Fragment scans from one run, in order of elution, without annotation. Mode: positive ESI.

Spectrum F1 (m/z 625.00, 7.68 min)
| m/z | rel. int. |
|---|---|
| 160.076 | 999 |
| 222.128 | 340 |
| 266.191 | 428 |
| 268.206 | 485 |
| 300.269 | 663 |
| 312.269 | 377 |
| 314.285 | 304 |
| 335.219 | 328 |
| 370.109 | 408 |
| 411.236 | 574 |

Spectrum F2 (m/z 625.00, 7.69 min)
| m/z | rel. int. |
|---|---|
| 160.076 | 999 |
| 222.128 | 275 |
| 266.191 | 374 |
| 268.206 | 427 |
| 298.253 | 264 |
| 300.268 | 600 |
| 312.269 | 327 |
| 335.218 | 271 |
| 370.109 | 306 |
| 411.235 | 853 |

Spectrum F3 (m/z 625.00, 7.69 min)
| m/z | rel. int. |
|---|---|
| 160.076 | 999 |
| 266.191 | 283 |
| 268.206 | 350 |
| 300.269 | 508 |
| 312.269 | 281 |
| 329.136 | 364 |
| 375.223 | 242 |
| 411.235 | 736 |
| 455.261 | 328 |
| 517.159 | 357 |

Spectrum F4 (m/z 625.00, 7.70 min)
| m/z | rel. int. |
|---|---|
| 105.034 | 225 |
| 160.076 | 871 |
| 266.190 | 244 |
| 268.206 | 268 |
| 300.269 | 424 |
| 312.268 | 237 |
| 329.136 | 999 |
| 411.235 | 473 |
| 455.261 | 338 |
| 517.159 | 341 |

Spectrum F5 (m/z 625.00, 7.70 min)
| m/z | rel. int. |
|---|---|
| 105.034 | 213 |
| 160.076 | 334 |
| 266.191 | 99 |
| 300.269 | 174 |
| 312.269 | 97 |
| 329.136 | 999 |
| 330.140 | 175 |
| 411.236 | 114 |
| 455.262 | 121 |
| 517.158 | 103 |

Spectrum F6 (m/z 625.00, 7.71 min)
| m/z | rel. int. |
|---|---|
| 77.039 | 64 |
| 105.034 | 240 |
| 160.076 | 195 |
| 222.127 | 62 |
| 266.190 | 63 |
| 268.206 | 58 |
| 300.269 | 121 |
| 312.269 | 67 |
| 329.136 | 999 |
| 330.139 | 195 |

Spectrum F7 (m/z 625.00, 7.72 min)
| m/z | rel. int. |
|---|---|
| 77.039 | 69 |
| 105.034 | 269 |
| 141.070 | 67 |
| 160.076 | 146 |
| 300.269 | 109 |
| 312.269 | 61 |
| 323.147 | 93 |
| 329.136 | 999 |
| 330.139 | 202 |
| 343.107 | 68 |

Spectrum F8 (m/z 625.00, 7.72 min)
| m/z | rel. int. |
|---|---|
| 77.039 | 80 |
| 105.034 | 272 |
| 141.070 | 71 |
| 160.076 | 135 |
| 300.269 | 106 |
| 314.284 | 64 |
| 323.147 | 143 |
| 329.136 | 999 |
| 330.139 | 205 |
| 343.106 | 73 |

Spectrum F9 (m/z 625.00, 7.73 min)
| m/z | rel. int. |
|---|---|
| 77.039 | 72 |
| 105.034 | 260 |
| 141.070 | 74 |
| 160.076 | 142 |
| 300.269 | 123 |
| 312.269 | 71 |
| 323.147 | 213 |
| 329.136 | 999 |
| 330.139 | 194 |
| 399.199 | 73 |

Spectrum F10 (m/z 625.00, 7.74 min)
| m/z | rel. int. |
|---|---|
| 77.039 | 76 |
| 105.034 | 271 |
| 141.070 | 84 |
| 160.076 | 183 |
| 300.269 | 156 |
| 312.269 | 96 |
| 323.147 | 277 |
| 329.136 | 999 |
| 330.140 | 179 |
| 399.199 | 160 |

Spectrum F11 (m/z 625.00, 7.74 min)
| m/z | rel. int. |
|---|---|
| 105.034 | 276 |
| 160.076 | 267 |
| 268.207 | 115 |
| 274.098 | 109 |
| 300.269 | 228 |
| 312.269 | 150 |
| 323.147 | 329 |
| 329.137 | 999 |
| 330.140 | 164 |
| 399.199 | 351 |

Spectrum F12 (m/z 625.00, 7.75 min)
| m/z | rel. int. |
|---|---|
| 105.034 | 293 |
| 160.076 | 534 |
| 268.206 | 243 |
| 279.094 | 197 |
| 300.269 | 422 |
| 312.269 | 301 |
| 323.147 | 366 |
| 329.136 | 999 |
| 399.198 | 770 |
| 569.199 | 246 |

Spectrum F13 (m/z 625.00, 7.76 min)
| m/z | rel. int. |
|---|---|
| 160.076 | 760 |
| 219.175 | 303 |
| 268.207 | 329 |
| 279.094 | 280 |
| 300.269 | 621 |
| 302.303 | 277 |
| 312.268 | 444 |
| 329.136 | 668 |
| 399.200 | 999 |
| 569.199 | 468 |

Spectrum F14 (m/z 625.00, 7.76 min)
| m/z | rel. int. |
|---|---|
| 160.076 | 999 |
| 201.047 | 358 |
| 219.175 | 568 |
| 268.206 | 400 |
| 279.095 | 380 |
| 300.269 | 826 |
| 302.304 | 849 |
| 312.269 | 622 |
| 399.199 | 923 |
| 569.199 | 642 |

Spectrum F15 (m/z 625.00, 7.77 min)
| m/z | rel. int. |
|---|---|
| 160.076 | 878 |
| 219.175 | 413 |
| 266.191 | 310 |
| 268.207 | 336 |
| 300.269 | 699 |
| 302.304 | 999 |
| 312.269 | 489 |
| 399.199 | 521 |
| 411.236 | 304 |
| 569.199 | 535 |

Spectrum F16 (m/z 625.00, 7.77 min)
| m/z | rel. int. |
|---|---|
| 160.076 | 999 |
| 201.047 | 344 |
| 268.206 | 352 |
| 279.094 | 333 |
| 300.269 | 772 |
| 302.304 | 978 |
| 312.268 | 522 |
| 399.200 | 420 |
| 411.234 | 370 |
| 569.199 | 458 |

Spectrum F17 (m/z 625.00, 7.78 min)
| m/z | rel. int. |
|---|---|
| 160.076 | 999 |
| 201.047 | 352 |
| 268.207 | 318 |
| 279.094 | 324 |
| 300.268 | 737 |
| 302.303 | 558 |
| 312.269 | 490 |
| 402.169 | 421 |
| 482.142 | 460 |
| 569.200 | 331 |

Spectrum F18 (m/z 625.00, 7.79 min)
| m/z | rel. int. |
|---|---|
| 160.077 | 999 |
| 201.047 | 288 |
| 268.206 | 276 |
| 279.094 | 328 |
| 300.269 | 714 |
| 302.301 | 321 |
| 312.270 | 503 |
| 335.220 | 317 |
| 402.171 | 454 |
| 482.144 | 552 |

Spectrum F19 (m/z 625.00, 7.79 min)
| m/z | rel. int. |
|---|---|
| 160.076 | 999 |
| 268.206 | 332 |
| 279.094 | 320 |
| 300.269 | 783 |
| 312.269 | 505 |
| 323.148 | 327 |
| 329.137 | 666 |
| 335.220 | 334 |
| 402.170 | 363 |
| 482.143 | 435 |

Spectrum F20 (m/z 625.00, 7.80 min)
| m/z | rel. int. |
|---|---|
| 160.076 | 796 |
| 201.047 | 286 |
| 258.280 | 257 |
| 268.206 | 300 |
| 279.094 | 286 |
| 300.269 | 627 |
| 312.269 | 438 |
| 323.147 | 324 |
| 329.136 | 999 |
| 335.219 | 276 |

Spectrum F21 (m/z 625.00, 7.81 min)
| m/z | rel. int. |
|---|---|
| 77.039 | 232 |
| 84.960 | 341 |
| 91.054 | 223 |
| 105.034 | 294 |
| 160.076 | 529 |
| 279.095 | 202 |
| 300.269 | 435 |
| 312.269 | 279 |
| 323.147 | 230 |
| 329.137 | 999 |

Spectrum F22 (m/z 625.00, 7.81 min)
| m/z | rel. int. |
|---|---|
| 160.076 | 591 |
| 201.047 | 211 |
| 257.106 | 187 |
| 279.094 | 207 |
| 300.269 | 447 |
| 312.269 | 292 |
| 329.136 | 999 |
| 430.179 | 238 |
| 539.210 | 200 |
| 569.198 | 220 |

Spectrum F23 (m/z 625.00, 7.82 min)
| m/z | rel. int. |
|---|---|
| 160.076 | 890 |
| 273.102 | 310 |
| 300.269 | 599 |
| 312.269 | 380 |
| 314.285 | 326 |
| 329.136 | 999 |
| 399.161 | 380 |
| 430.179 | 495 |
| 539.210 | 375 |
| 569.196 | 370 |

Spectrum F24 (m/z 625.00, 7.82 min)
| m/z | rel. int. |
|---|---|
| 160.076 | 999 |
| 273.103 | 394 |
| 289.115 | 528 |
| 300.269 | 699 |
| 312.269 | 464 |
| 314.285 | 410 |
| 329.136 | 692 |
| 399.160 | 414 |
| 430.179 | 594 |
| 539.211 | 426 |

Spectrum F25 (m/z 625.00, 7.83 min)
| m/z | rel. int. |
|---|---|
| 160.076 | 999 |
| 201.047 | 328 |
| 279.094 | 341 |
| 289.115 | 718 |
| 295.132 | 372 |
| 300.269 | 580 |
| 312.269 | 445 |
| 314.284 | 474 |
| 399.162 | 301 |
| 430.179 | 352 |

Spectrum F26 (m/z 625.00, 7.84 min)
| m/z | rel. int. |
|---|---|
| 160.076 | 999 |
| 201.047 | 366 |
| 266.190 | 279 |
| 279.094 | 364 |
| 289.115 | 898 |
| 295.133 | 505 |
| 300.270 | 641 |
| 312.269 | 506 |
| 314.284 | 468 |
| 609.158 | 278 |

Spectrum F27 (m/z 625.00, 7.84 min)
| m/z | rel. int. |
|---|---|
| 160.076 | 999 |
| 201.047 | 400 |
| 266.191 | 293 |
| 279.094 | 369 |
| 289.116 | 970 |
| 295.132 | 491 |
| 300.269 | 611 |
| 312.269 | 552 |
| 314.284 | 463 |
| 609.158 | 336 |

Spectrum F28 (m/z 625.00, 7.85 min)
| m/z | rel. int. |
|---|---|
| 160.076 | 999 |
| 201.048 | 364 |
| 250.159 | 299 |
| 279.094 | 366 |
| 289.116 | 856 |
| 295.132 | 498 |
| 300.269 | 641 |
| 312.269 | 516 |
| 314.284 | 428 |
| 609.158 | 437 |

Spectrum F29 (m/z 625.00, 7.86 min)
| m/z | rel. int. |
|---|---|
| 160.076 | 999 |
| 201.047 | 324 |
| 289.116 | 598 |
| 295.131 | 367 |
| 300.269 | 500 |
| 312.269 | 445 |
| 314.285 | 363 |
| 329.137 | 645 |
| 455.261 | 482 |
| 609.158 | 520 |

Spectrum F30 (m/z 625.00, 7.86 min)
| m/z | rel. int. |
|---|---|
| 160.076 | 999 |
| 201.047 | 322 |
| 279.094 | 347 |
| 289.115 | 498 |
| 300.269 | 507 |
| 312.268 | 414 |
| 314.284 | 375 |
| 329.136 | 972 |
| 455.261 | 598 |
| 609.158 | 626 |

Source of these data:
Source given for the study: cover crops
Material: root exudate
Setting: hydroponic
Method: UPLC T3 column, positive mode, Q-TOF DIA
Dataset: CoverCrop RootExudates LCMS/MS DIA
